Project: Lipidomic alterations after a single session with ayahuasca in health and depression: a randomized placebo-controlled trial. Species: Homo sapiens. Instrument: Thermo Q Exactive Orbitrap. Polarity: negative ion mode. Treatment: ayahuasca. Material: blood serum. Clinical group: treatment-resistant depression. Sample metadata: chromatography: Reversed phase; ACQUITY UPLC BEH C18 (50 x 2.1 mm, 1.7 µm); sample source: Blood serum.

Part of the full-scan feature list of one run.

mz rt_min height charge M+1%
537.2167 4.49 1.1e5 - -
533.1912 4.49 1.1e5 - -
412.8740 4.49 1.0e5 - -
271.2284 4.49 9.2e4 - -
281.3707 4.51 3.0e5 - -
318.9953 4.51 1.6e5 - -
352.9489 4.51 9.7e4 - -
141.0115 4.52 2.5e5 - -
234.9289 4.52 1.3e5 - -
227.1291 4.52 1.2e5 - -
255.9606 4.53 1.0e5 - -
127.9965 4.54 9.8e4 - -
476.9850 4.54 9.7e4 - -
125.9000 4.57 9.6e4 - -
572.8052 4.59 1.0e5 - -
141.0115 4.62 2.5e5 - -
140.9737 4.63 1.2e5 - -
290.9061 4.63 1.0e5 - -
478.2938 4.64 1.9e5 - -
356.9771 4.64 1.1e5 - -
141.0244 4.65 1.3e5 - -
217.0172 4.65 1.2e5 - -
413.2910 4.67 1.7e5 - -
364.9282 4.68 1.2e5 - -
375.2753 4.69 2.9e5 - -
141.0113 4.69 2.6e5 - -
146.9598 4.69 1.2e5 - -
257.1032 4.69 9.9e4 - -
564.3448 4.70 2.9e5 1 41
125.8998 4.70 1.1e5 - -
146.9721 4.74 1.2e5 - -
155.1078 4.77 9.3e4 - -
433.9553 4.78 1.2e5 - -
246.9943 4.78 9.9e4 - -
496.3130 4.78 9.2e4 - -
602.3466 4.79 2.2e5 1 35
146.9716 4.80 1.1e5 - -
141.0116 4.84 2.6e5 - -
141.0621 4.85 1.4e5 - -
816.5769 4.87 4.8e5 - -
626.3467 4.89 4.9e5 1 40
147.9631 4.89 1.8e5 - -
655.4215 4.89 1.8e5 - -
401.2183 4.89 1.1e5 - -
125.9001 4.89 1.1e5 - -
657.3835 4.90 1.5e5 - -
365.2364 4.92 1.1e5 - -
141.0116 4.94 2.4e5 - -
197.9632 4.95 1.6e5 - -
217.0881 4.95 1.3e5 - -
351.2518 4.96 1.3e5 - -
463.3282 4.96 9.1e4 - -
474.8539 4.99 1.3e5 - -
532.9817 4.99 1.1e5 - -
390.3124 5.00 4.5e5 - -
141.0117 5.00 2.5e5 - -
436.2834 5.01 1.1e5 - -
217.0903 5.01 9.6e4 - -
146.9721 5.02 1.1e5 - -
431.2288 5.02 1.0e5 - -
255.9608 5.03 1.0e5 - -
624.2364 5.03 9.4e4 - -
567.2249 5.06 1.0e5 - -
279.9180 5.07 3.9e5 - -
141.0117 5.07 2.7e5 - -
146.9599 5.07 1.2e5 - -
142.0121 5.07 9.8e4 - -
330.9471 5.07 9.3e4 - -
457.9986 5.08 9.4e4 - -
552.3309 5.10 1.5e5 - -
178.0956 5.11 1.0e5 - -
186.1136 5.13 9.2e4 - -
579.3501 5.15 2.0e5 - -
832.5713 5.15 9.0e4 - -
141.0114 5.16 2.5e5 - -
684.3497 5.16 1.5e5 - -
588.3311 5.16 9.4e4 - -
396.9829 5.18 1.0e5 - -
140.9721 5.20 1.5e5 - -
216.9181 5.20 1.5e5 - -
411.1621 5.20 9.7e4 - -
375.2753 5.21 4.1e5 1 25
375.2936 5.21 1.1e5 - -
671.2682 5.22 4.7e5 1 40
698.2865 5.22 3.9e5 1 34
200.1738 5.22 9.5e4 - -
681.2966 5.23 4.4e5 1 42
141.0627 5.23 1.2e5 - -
550.8406 5.23 9.0e4 - -
270.8987 5.24 1.4e5 - -
205.1599 5.27 1.3e5 - -
490.8739 5.27 9.4e4 - -
295.2643 5.28 4.1e5 1 34
520.2419 5.34 1.3e5 - -
134.8652 5.38 2.2e5 - -
252.9788 5.38 1.8e5 - -
614.9844 5.38 1.2e5 - -
188.9719 5.38 9.0e4 - -
141.0113 5.39 2.9e5 - -
141.0124 5.39 2.1e5 - -
276.9314 5.39 9.5e4 - -
541.3239 5.40 2.2e5 - -
592.2819 5.41 2.2e5 - -
117.0558 5.41 1.3e5 - -
171.0201 5.41 1.1e5 - -
257.1032 5.41 1.1e5 - -
476.9849 5.41 1.1e5 - -
265.1481 5.43 2.5e5 - -
207.0122 5.43 1.7e5 - -
126.9872 5.43 1.5e5 - -
333.1561 5.43 1.3e5 - -
173.0455 5.43 1.3e5 - -
161.0455 5.43 1.1e5 - -
209.0043 5.43 1.1e5 - -
259.1552 5.43 9.7e4 - -
145.0870 5.43 9.5e4 - -
445.2426 5.43 9.1e4 - -
389.0862 5.44 5.5e5 1 28
293.1760 5.44 5.1e5 - -
312.1722 5.44 3.1e5 - -
255.1968 5.44 2.8e5 - -
168.0197 5.44 2.1e5 - -
297.2797 5.44 2.1e5 - -
304.9646 5.44 1.9e5 - -
453.2886 5.44 1.7e5 - -
301.1660 5.44 1.5e5 - -
215.1652 5.44 1.5e5 - -
217.1083 5.44 1.5e5 - -
302.9992 5.44 1.4e5 - -
547.3118 5.44 1.4e5 - -
201.0769 5.44 1.3e5 - -
257.1396 5.44 1.3e5 - -
185.0278 5.44 1.3e5 - -
415.1966 5.44 1.2e5 - -
494.3413 5.44 1.1e5 - -
155.1078 5.44 1.1e5 - -
113.0609 5.44 1.0e5 - -
300.2628 5.44 9.1e4 - -
585.5101 5.45 5.0e5 1 32
389.0789 5.45 4.8e5 - -
615.3240 5.45 4.5e5 - -
372.2752 5.45 4.3e5 - -
289.1659 5.45 3.9e5 - -
213.0258 5.45 3.9e5 - -
318.0365 5.45 3.6e5 - -
507.3539 5.45 3.3e5 1 38
241.1082 5.45 3.0e5 - -
613.5405 5.45 2.8e5 - -
496.3137 5.45 2.5e5 - -
593.2773 5.45 2.4e5 - -
202.9968 5.45 2.1e5 - -
282.9714 5.45 2.1e5 - -
430.9913 5.45 1.9e5 - -
173.1183 5.45 1.9e5 - -
413.2196 5.45 1.8e5 - -
239.1289 5.45 1.7e5 - -
382.0130 5.45 1.7e5 - -
175.0975 5.45 1.7e5 - -
241.1448 5.45 1.7e5 - -
217.0875 5.45 1.6e5 - -
301.0776 5.45 1.6e5 - -
204.0266 5.45 1.6e5 - -
183.0331 5.45 1.6e5 - -
437.0250 5.45 1.6e5 - -
243.1238 5.45 1.5e5 - -
187.1341 5.45 1.4e5 - -
141.0607 5.45 1.4e5 - -
377.0044 5.45 1.4e5 - -
246.9944 5.45 1.3e5 - -
229.0444 5.45 1.3e5 - -
392.2657 5.46 3.5e5 1 36
132.8679 5.46 3.4e5 - -
339.2906 5.46 3.4e5 - -
381.3372 5.46 3.3e5 - -
159.0663 5.46 3.1e5 - -
319.0337 5.46 2.7e5 - -
369.3008 5.46 2.3e5 - -
687.5420 5.46 2.3e5 - -
215.0925 5.46 2.2e5 - -
273.1348 5.46 2.0e5 - -
373.1874 5.46 1.9e5 - -
611.5254 5.46 1.8e5 - -
449.0977 5.46 1.7e5 - -
531.2846 5.46 1.7e5 - -
357.1920 5.46 1.6e5 - -
313.1651 5.46 1.6e5 - -
227.0925 5.46 1.6e5 - -
434.9324 5.46 1.5e5 - -
327.2542 5.46 1.5e5 - -
492.2466 5.46 1.4e5 - -
431.2290 5.46 1.3e5 - -
168.0303 5.46 1.2e5 - -
329.1609 5.46 1.2e5 - -
229.1080 5.46 1.1e5 - -
165.0408 5.46 1.1e5 - -
275.1504 5.46 1.0e5 - -
469.3097 5.46 1.0e5 - -
345.1555 5.46 9.7e4 - -
514.3050 5.46 9.7e4 - -
540.3216 5.47 5.4e5 - -
